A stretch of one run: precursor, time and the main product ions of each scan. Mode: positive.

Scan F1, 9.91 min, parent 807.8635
major (over 10%): [185.042, 301.090, 315.102, 371.168, 495.290, 554.298, 567.314, 569.326, 581.325, 595.350, 623.371, 667.407, 677.391, 678.423, 679.404, 719.437, 720.435, 721.437, 759.477, 760.473, 789.508, 805.506]

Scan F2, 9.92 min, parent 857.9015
major (over 10%): [185.044, 243.084, 315.104, 373.117, 454.178, 469.212, 493.206, 545.305, 547.289, 549.381, 556.376, 577.290, 687.367, 717.418, 727.431, 769.450, 770.451, 789.499, 837.529, 839.532, 840.526, 855.526]

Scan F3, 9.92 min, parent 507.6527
major (over 10%): [149.127, 155.113, 177.116, 179.124, 188.110, 226.956, 227.051, 250.253, 264.263, 270.310, 291.155, 333.172, 373.209, 404.826, 437.228, 440.867, 469.347, 491.529, 497.311, 502.677, 503.816, 504.843]

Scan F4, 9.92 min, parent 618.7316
major (over 10%): [133.060, 150.062, 151.073, 192.110, 294.239, 297.172, 374.264, 390.298, 391.297, 392.277, 404.312, 420.312, 421.321, 438.307, 450.318, 451.317, 550.272, 571.254, 600.463, 601.466, 615.509, 616.456]

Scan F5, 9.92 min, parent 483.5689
major (over 10%): [105.072, 110.108, 147.125, 197.859, 245.099, 273.158, 282.314, 291.226, 360.361, 389.380, 406.413, 414.419, 423.403, 432.429, 449.434, 450.439, 454.278, 467.439, 480.555, 481.258, 481.288, 481.554]

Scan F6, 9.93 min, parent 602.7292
major (over 10%): [133.061, 135.112, 155.016, 184.146, 191.036, 261.151, 270.291, 271.208, 294.178, 311.255, 313.278, 316.246, 347.217, 348.255, 351.271, 359.210, 395.725, 465.235, 477.226, 584.509, 599.348, 599.412]

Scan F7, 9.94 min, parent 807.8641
major (over 10%): [185.036, 301.088, 315.102, 373.108, 455.182, 495.293, 595.345, 677.393, 717.415, 719.434, 720.440, 789.503, 805.508]
minor (up to 10%): [313.266, 567.315, 581.327, 623.381, 635.377, 691.435, 718.425, 790.529, 791.512]

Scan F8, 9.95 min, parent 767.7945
major (over 10%): [99.980, 111.041, 145.102, 147.112, 219.818, 221.159, 226.948, 259.154, 311.257, 339.290, 347.217, 409.242, 489.247, 490.251, 494.566, 498.904, 503.366, 519.294, 587.465, 603.462, 765.503, 765.573]

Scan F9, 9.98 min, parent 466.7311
major (over 10%): [168.065, 198.932, 199.115, 199.151, 208.179, 239.878, 242.245, 245.997, 261.003, 297.131, 312.316, 325.266, 328.064, 345.004, 378.795, 385.184, 387.300, 406.149, 416.691, 449.246, 463.769, 464.410]

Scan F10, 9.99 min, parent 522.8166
major (over 10%): [121.102, 166.086, 172.120, 203.190, 211.054, 221.151, 257.238, 264.137, 270.283, 271.321, 285.301, 320.864, 340.207, 361.265, 383.449, 439.256, 478.549, 485.188, 488.261, 503.312, 520.408, 520.585]

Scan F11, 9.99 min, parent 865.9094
major (over 10%): [126.106, 192.176, 268.296, 313.217, 316.104, 343.213, 401.147, 545.313, 557.315, 561.300, 573.225, 581.276, 592.812, 597.347, 665.448, 734.455, 794.498, 795.484, 861.392, 862.559, 863.540, 863.558]

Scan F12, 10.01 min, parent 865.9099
major (over 10%): [226.948, 261.154, 271.149, 315.093, 388.852, 409.198, 436.199, 466.541, 493.295, 517.349, 539.316, 545.311, 556.427, 561.303, 562.309, 585.288, 604.854, 634.910, 637.489, 761.467, 795.515, 863.543]

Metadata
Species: Cyanobacteria
Instrument: maXis
Preparation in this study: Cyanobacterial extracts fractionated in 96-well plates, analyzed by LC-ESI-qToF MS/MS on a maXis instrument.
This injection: method: LC-ESI-qToF MS/MS, maXis
Title: Cyanobacteria
Accession: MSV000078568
